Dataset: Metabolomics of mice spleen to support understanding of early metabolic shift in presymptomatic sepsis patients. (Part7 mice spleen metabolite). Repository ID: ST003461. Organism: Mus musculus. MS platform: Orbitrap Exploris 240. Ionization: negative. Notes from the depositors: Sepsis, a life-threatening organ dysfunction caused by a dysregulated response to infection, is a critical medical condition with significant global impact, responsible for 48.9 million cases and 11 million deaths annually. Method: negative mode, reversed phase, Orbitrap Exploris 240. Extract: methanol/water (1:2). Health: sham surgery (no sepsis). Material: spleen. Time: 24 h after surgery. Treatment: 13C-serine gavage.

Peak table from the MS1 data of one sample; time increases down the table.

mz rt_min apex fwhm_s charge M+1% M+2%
199.899 4.34 8.1e4 8 - - -
223.902 4.34 7.9e4 5 - - -
134.988 4.34 7.2e4 10 - - -
256.956 4.34 7.1e4 8 - - -
465.787 4.34 7.0e4 4 1 32 -
163.847 4.34 7.0e4 4 - - -
219.863 4.34 6.2e4 5 - - -
161.850 4.34 5.9e4 4 - - -
182.897 4.34 5.8e4 5 - - -
102.949 4.35 3.2e5 9 - - -
336.859 4.35 1.9e5 5 1 10 27
239.903 4.35 1.8e5 9 - - -
136.910 4.35 1.8e5 5 - - -
134.865 4.35 1.8e5 5 - - -
343.235 4.35 1.5e5 3 - - -
180.900 4.35 1.5e5 5 - - -
126.881 4.35 1.4e5 5 - - -
170.871 4.35 1.3e5 5 - - -
219.845 4.35 1.2e5 6 - - -
307.856 4.35 1.2e5 5 - - -
257.914 4.35 9.8e4 9 - - -
317.126 4.35 9.6e4 3 - - -
128.878 4.35 9.6e4 4 - - -
172.868 4.35 8.4e4 5 - - -
136.863 4.35 7.6e4 5 - - -
187.861 4.35 7.5e4 5 - - -
238.858 4.35 6.5e4 5 - - -
326.830 4.35 6.4e4 3 - - -
288.120 4.35 6.1e4 3 - - -
231.871 4.35 6.1e4 8 - - -
248.887 4.35 5.9e4 3 - - -
162.839 4.36 2.8e5 6 - - -
160.842 4.36 2.7e5 6 - - -
155.874 4.36 1.2e5 5 - - -
183.848 4.36 8.5e4 5 - - -
164.836 4.36 8.2e4 6 - - -
157.872 4.36 7.6e4 5 - - -
138.907 4.36 5.7e4 5 - - -
395.241 4.37 4.3e5 3 1 20 -
341.984 4.37 1.9e5 2 - - -
352.013 4.37 1.6e5 2 - - -
137.036 4.37 1.4e5 3 - - -
407.009 4.37 8.5e4 3 - - -
571.358 4.37 6.3e4 3 - - -
354.010 4.37 5.7e4 4 - - -
340.076 4.39 4.5e5 3 - - -
362.042 4.39 2.3e5 3 - - -
317.044 4.39 9.4e4 3 - - -
307.016 4.39 8.2e4 3 - - -
315.204 4.39 7.7e4 3 - - -
93.046 4.39 7.6e4 3 - - -
319.045 4.39 5.7e4 3 - - -
345.214 4.40 3.3e5 3 1 18 -
331.112 4.40 3.3e5 3 1 11 -
407.157 4.40 3.1e5 2 - - -
444.210 4.40 2.4e5 3 - - -
358.047 4.40 1.8e5 3 - - -
218.117 4.40 1.3e5 3 - - -
497.110 4.40 1.2e5 3 - - -
376.079 4.40 1.1e5 3 - - -
401.216 4.40 8.0e4 3 - - -
452.113 4.40 7.7e4 2 - - -
487.082 4.40 5.7e4 3 - - -
461.065 4.41 4.9e5 3 1 26 -
325.997 4.41 4.7e5 4 1 10 10
485.226 4.41 4.7e5 3 - - -
596.134 4.41 4.1e5 3 - - -
367.000 4.41 3.9e5 3 1 28 -
506.063 4.41 3.1e5 3 1 25 -
232.932 4.41 2.9e5 5 1 16 -
220.129 4.41 2.8e5 3 - - -
191.020 4.41 2.6e5 3 - - -
460.057 4.41 2.3e5 3 - - -
188.941 4.41 2.3e5 5 1 14 -
383.122 4.41 2.0e5 3 - - -
243.099 4.41 1.8e5 8 1 10 -
483.928 4.41 1.8e5 3 1 35 -
451.037 4.41 1.8e5 3 - - -
157.931 4.41 1.7e5 3 - - -
229.937 4.41 1.4e5 5 - - -
632.179 4.41 1.3e5 3 - - -
185.947 4.41 1.2e5 4 - - -
381.092 4.41 1.2e5 3 - - -
633.185 4.41 1.0e5 3 - - -
143.952 4.41 1.0e5 5 - - -
334.005 4.41 8.9e4 3 - - -
175.942 4.41 8.2e4 6 - - -
417.060 4.41 8.1e4 3 - - -
299.919 4.41 7.9e4 6 - - -
163.040 4.41 7.7e4 3 - - -
437.922 4.41 7.1e4 3 - - -
141.936 4.41 6.6e4 5 - - -
248.054 4.41 6.0e4 3 - - -
329.147 4.41 6.0e4 3 - - -
425.922 4.41 5.8e4 5 - - -
205.035 4.41 5.8e4 3 - - -
189.940 4.41 5.8e4 5 - - -
302.136 4.42 4.9e5 3 - - -
323.113 4.42 4.4e5 2 - - -
324.989 4.42 4.2e5 5 - - -
582.280 4.42 3.1e5 3 1 40 -
229.083 4.42 2.7e5 3 - - -
401.129 4.42 1.2e5 3 - - -
255.110 4.42 1.2e5 2 - - -
305.939 4.42 1.1e5 3 - - -
315.968 4.42 1.1e5 4 - - -
370.994 4.42 8.3e4 5 - - -
307.937 4.42 8.1e4 3 - - -
185.057 4.42 5.8e4 4 - - -
359.230 4.43 3.2e5 2 - - -
600.829 4.43 2.4e5 3 2 57 -
386.241 4.43 7.5e4 3 - - -
386.113 4.43 7.2e4 3 - - -
400.182 4.43 6.3e4 3 - - -
349.987 4.44 4.3e5 3 1 14 7
213.088 4.44 3.6e5 3 - - -
339.959 4.44 2.4e5 3 - - -
329.930 4.44 1.6e5 3 - - -
731.383 4.44 1.2e5 2 - - -
116.072 4.44 1.0e5 3 - - -
331.927 4.44 9.5e4 3 - - -
341.955 4.44 9.1e4 3 - - -
304.990 4.44 8.1e4 3 - - -
303.982 4.44 7.8e4 3 - - -
490.084 4.44 6.1e4 3 - - -
319.058 4.44 5.6e4 3 - - -
173.093 4.45 1.9e5 3 - - -
217.083 4.45 1.2e5 3 - - -
512.081 4.45 6.3e4 3 - - -
289.104 4.45 6.1e4 3 - - -
353.974 4.46 3.1e5 3 - - -
316.036 4.46 2.3e5 3 - - -
653.317 4.46 2.3e5 3 1 33 -
306.008 4.46 1.8e5 3 - - -
274.105 4.46 1.5e5 4 1 13 -
343.946 4.46 1.3e5 3 - - -
355.971 4.46 1.0e5 3 - - -
345.943 4.46 8.9e4 3 - - -
317.998 4.46 8.8e4 3 - - -
343.210 4.46 8.4e4 3 - - -
341.984 4.46 6.8e4 3 - - -
319.006 4.46 6.6e4 3 - - -
308.977 4.46 6.2e4 3 - - -
344.954 4.46 5.5e4 3 - - -
126.881 4.47 1.3e5 6 - - -
172.868 4.47 6.9e4 6 - - -
408.087 4.47 6.1e4 3 - - -
275.010 4.47 5.9e4 8 - - -
135.902 4.49 4.5e5 7 - - -
516.229 4.49 2.6e5 2 - - -
258.182 4.49 2.1e5 3 - - -
438.213 4.49 2.0e5 3 - - -
215.869 4.49 1.9e5 8 - - -
402.236 4.49 1.7e5 2 - - -
332.147 4.49 1.7e5 3 - - -
136.910 4.49 1.6e5 7 - - -
125.873 4.49 1.6e5 9 - - -
672.405 4.49 1.5e5 2 - - -
180.900 4.49 1.4e5 6 - - -
217.866 4.49 1.2e5 8 - - -
465.232 4.49 1.2e5 2 - - -
170.871 4.49 1.1e5 7 - - -
164.836 4.49 8.8e4 7 - - -
257.914 4.49 7.2e4 9 - - -
464.263 4.50 2.3e5 3 1 27 -
132.868 4.50 2.3e5 7 - - -
134.865 4.50 1.7e5 7 - - -
387.200 4.50 5.7e4 2 - - -
259.999 4.51 2.8e5 2 - - -
215.073 4.51 2.4e5 3 - - -
203.973 4.51 2.2e5 3 - - -
219.009 4.51 1.9e5 3 - - -
329.220 4.51 1.2e5 3 - - -
185.963 4.51 1.1e5 3 - - -
260.125 4.51 1.0e5 3 - - -
315.950 4.51 7.9e4 3 - - -
665.064 4.51 7.7e4 3 1 39 -
257.078 4.51 7.7e4 2 - - -
245.967 4.51 7.2e4 3 - - -
235.938 4.51 7.0e4 3 - - -
287.916 4.51 6.7e4 3 - - -
229.902 4.52 4.1e5 3 1 4 16
160.842 4.52 2.7e5 7 - - -
162.839 4.52 2.7e5 7 - - -
193.944 4.52 2.1e5 3 - - -
155.874 4.52 1.3e5 6 - - -
192.936 4.52 1.3e5 3 - - -
715.388 4.52 9.9e4 3 - - -
128.878 4.52 9.3e4 6 - - -
260.940 4.52 8.4e4 3 - - -
250.911 4.52 8.2e4 3 - - -
247.094 4.52 8.2e4 3 - - -
352.199 4.52 8.1e4 3 - - -
202.965 4.52 8.0e4 3 - - -
496.289 4.52 7.3e4 3 - - -
183.848 4.52 7.1e4 7 - - -
305.921 4.52 7.0e4 3 - - -
238.858 4.52 6.4e4 7 - - -
187.861 4.52 5.9e4 7 - - -
195.941 4.52 5.8e4 3 - - -
244.130 4.53 1.7e5 3 - - -
127.870 4.53 9.9e4 9 - - -
423.248 4.53 7.6e4 3 - - -
287.136 4.53 6.8e4 3 - - -
456.222 4.54 3.3e5 4 1 20 -
387.225 4.54 1.9e5 3 - - -
248.925 4.54 1.4e5 5 - - -
334.003 4.54 7.7e4 3 - - -
373.209 4.54 7.3e4 4 - - -
369.979 4.54 6.1e4 3 - - -
219.845 4.54 6.0e4 8 - - -
345.039 4.54 5.9e4 3 - - -
108.020 4.55 3.7e5 3 - - -
296.956 4.55 3.5e5 3 - - -
313.959 4.55 2.5e5 3 - - -
286.141 4.55 1.9e5 5 - - -
250.951 4.55 1.2e5 3 - - -
344.031 4.55 1.0e5 4 - - -
279.954 4.55 8.8e4 3 - - -
276.899 4.55 7.3e4 3 - - -
364.981 4.55 7.2e4 3 - - -
414.283 4.56 3.1e5 3 1 20 -
152.023 4.56 2.0e5 3 - - -
239.903 4.56 1.6e5 10 - - -
337.960 4.56 1.2e5 3 - - -
286.928 4.56 9.6e4 3 - - -
256.955 4.56 9.4e4 16 - - -
315.204 4.56 8.3e4 3 - - -
278.896 4.56 5.5e4 3 - - -
288.120 4.57 2.1e5 3 - - -
230.114 4.57 1.8e5 3 - - -
250.922 4.57 1.1e5 4 - - -
376.057 4.59 1.9e5 2 - - -
356.000 4.59 1.9e5 3 - - -
362.051 4.59 1.6e5 3 - - -
366.028 4.59 1.4e5 3 - - -
357.997 4.59 1.0e5 3 - - -
331.060 4.60 2.0e5 3 - - -
407.052 4.60 1.9e5 3 - - -
528.117 4.60 1.3e5 3 - - -
199.072 4.60 8.9e4 3 - - -
459.173 4.60 8.6e4 2 - - -
215.067 4.60 7.8e4 3 - - -
201.071 4.60 7.3e4 4 - - -
247.094 4.60 6.5e4 7 - - -
381.039 4.60 5.7e4 3 - - -
111.020 4.61 3.0e5 3 - - -
540.044 4.61 2.8e5 3 1 26 -
302.045 4.61 2.7e5 3 - - -
359.031 4.61 2.4e5 3 - - -
383.990 4.61 2.2e5 3 - - -
386.241 4.61 2.1e5 3 - - -
116.929 4.61 1.7e5 58 - - -
488.918 4.61 1.6e5 2 - - -
576.021 4.61 1.5e5 3 - - -
110.025 4.61 1.4e5 3 - - -
244.060 4.61 1.1e5 3 - - -
153.030 4.61 1.1e5 3 - - -
333.094 4.61 9.3e4 3 - - -
332.958 4.61 8.4e4 3 - - -
403.904 4.61 7.9e4 3 - - -
331.036 4.61 7.2e4 3 - - -
203.087 4.61 6.7e4 5 - - -
405.901 4.61 5.8e4 3 - - -
347.110 4.62 3.2e5 3 - - -
359.109 4.62 2.6e5 3 - - -
129.019 4.62 1.5e5 3 - - -
319.006 4.62 9.2e4 3 - - -
552.038 4.62 8.3e4 2 - - -
437.967 4.62 6.1e4 3 - - -
103.040 4.63 4.3e5 4 - - -
275.089 4.63 3.0e5 3 - - -
364.003 4.63 1.5e5 3 - - -
217.083 4.63 1.2e5 5 - - -
353.974 4.63 1.1e5 3 - - -
115.040 4.63 8.8e4 5 - - -
343.946 4.63 8.6e4 2 - - -
155.046 4.63 6.6e4 3 - - -
345.942 4.63 5.9e4 2 - - -
429.986 4.64 1.4e5 3 - - -
329.220 4.64 1.2e5 3 - - -
283.070 4.64 1.2e5 2 - - -
361.086 4.64 9.4e4 2 - - -
344.031 4.65 1.3e5 3 - - -
345.039 4.65 8.6e4 3 - - -
436.093 4.65 6.8e4 3 - - -
259.094 4.66 3.8e5 3 1 10 -
757.915 4.66 2.2e5 2 2 90 -
302.136 4.66 1.4e5 3 - - -
334.003 4.66 6.8e4 3 - - -
162.023 4.66 5.5e4 3 - - -
403.068 4.67 4.3e5 3 - - -
393.040 4.67 2.9e5 3 - - -
372.139 4.67 1.8e5 3 - - -
383.011 4.67 1.4e5 2 - - -
274.141 4.67 1.3e5 3 - - -
358.071 4.67 1.1e5 3 - - -
385.007 4.67 8.9e4 2 - - -
349.868 4.67 7.4e4 27 - - -
260.940 4.67 6.8e4 3 - - -
286.888 4.67 6.1e4 3 - - -
245.060 4.70 4.3e5 3 - - -
332.146 4.70 2.2e5 3 - - -
315.167 4.70 1.5e5 3 - - -
460.993 4.70 1.1e5 2 - - -
579.219 4.70 6.9e4 3 - - -
464.988 4.71 3.9e5 3 1 15 -
404.205 4.71 2.3e5 3 1 18 -
528.352 4.71 2.2e5 3 1 33 -
444.930 4.71 2.0e5 3 1 38 67
565.921 4.71 1.9e5 3 1 24 28
454.959 4.71 1.6e5 3 - - -
409.961 4.71 1.2e5 3 - - -
388.053 4.71 1.1e5 3 - - -
415.145 4.71 1.1e5 4 - - -
337.129 4.71 9.8e4 3 - - -
442.290 4.71 6.8e4 2 - - -
301.152 4.71 6.3e4 5 - - -
487.978 4.71 6.1e4 3 - - -
456.956 4.71 6.0e4 3 - - -
161.045 4.72 4.3e5 3 1 6 -
304.151 4.72 1.8e5 3 - - -
247.962 4.72 1.1e5 4 - - -
403.105 4.72 1.1e5 3 - - -
816.435 4.72 7.4e4 3 - - -
237.933 4.72 6.6e4 3 - - -
201.088 4.73 4.1e5 3 1 12 -
213.124 4.73 2.7e5 3 - - -
331.162 4.73 7.9e4 3 - - -
483.330 4.73 6.4e4 3 - - -
102.949 4.74 3.6e5 3 - - -
348.008 4.74 2.3e5 2 - - -
261.109 4.74 2.2e5 3 1 9 -
408.202 4.74 2.1e5 3 - - -
337.979 4.74 1.7e5 3 - - -
486.219 4.74 1.4e5 3 - - -
217.083 4.74 1.2e5 3 - - -
435.221 4.74 1.1e5 3 - - -
372.225 4.74 8.8e4 3 - - -
363.084 4.74 8.1e4 3 - - -
340.199 4.74 7.3e4 3 - - -
339.976 4.74 6.1e4 2 - - -
360.026 4.74 5.9e4 3 - - -
373.956 4.74 5.7e4 3 - - -
516.189 4.75 4.5e5 3 - - -
552.166 4.75 4.0e5 3 - - -
381.139 4.75 2.4e5 3 - - -
331.060 4.75 2.4e5 3 - - -
235.120 4.75 2.3e5 3 - - -
345.128 4.75 2.1e5 3 - - -
437.089 4.75 2.1e5 4 1 24 -
321.031 4.75 1.9e5 3 - - -
330.051 4.75 1.6e5 3 - - -
267.146 4.75 1.6e5 3 - - -
303.123 4.75 1.5e5 3 - - -
392.091 4.75 1.5e5 3 1 17 -
475.205 4.75 1.3e5 3 - - -
320.023 4.75 1.2e5 3 - - -
427.060 4.75 1.1e5 3 1 34 29
347.104 4.75 1.1e5 3 - - -
430.267 4.75 1.1e5 2 - - -
772.901 4.75 1.1e5 3 2 111 -
333.060 4.75 9.4e4 3 - - -
374.062 4.75 9.0e4 2 - - -
316.151 4.75 8.9e4 4 - - -
359.994 4.75 6.8e4 3 - - -
323.029 4.75 6.7e4 3 - - -
434.016 4.75 6.4e4 3 - - -
232.132 4.75 6.2e4 3 - - -
417.032 4.75 5.8e4 3 - - -
603.338 4.76 1.7e5 3 - - -
497.177 4.77 2.7e5 3 1 23 37
346.056 4.77 1.4e5 3 - - -
575.194 4.77 1.1e5 3 - - -
461.200 4.77 1.1e5 3 - - -
524.196 4.77 9.9e4 3 - - -
414.284 4.77 6.8e4 2 - - -
288.157 4.78 7.2e4 3 - - -
388.097 4.78 5.5e4 3 - - -
274.141 4.79 1.8e5 3 - - -
318.167 4.79 1.7e5 3 1 17 -
420.974 4.79 1.5e5 3 - - -
251.053 4.79 1.5e5 3 - - -
339.941 4.79 6.2e4 4 - - -
389.036 4.79 5.7e4 5 - - -
375.918 4.79 5.7e4 4 - - -
396.189 4.80 3.2e5 3 - - -
286.105 4.80 2.1e5 2 - - -
346.162 4.80 2.1e5 3 - - -
354.092 4.80 1.4e5 2 - - -
542.300 4.80 1.1e5 3 2 45 -
373.173 4.80 5.8e4 3 - - -
240.099 4.82 3.1e5 3 - - -
134.865 4.82 2.4e5 17 - - -
288.120 4.82 2.3e5 3 1 13 -
385.021 4.82 1.6e5 3 - - -
374.993 4.82 1.4e5 3 - - -
157.872 4.82 1.2e5 17 - - -
364.964 4.82 9.7e4 3 - - -
345.178 4.82 8.4e4 2 - - -
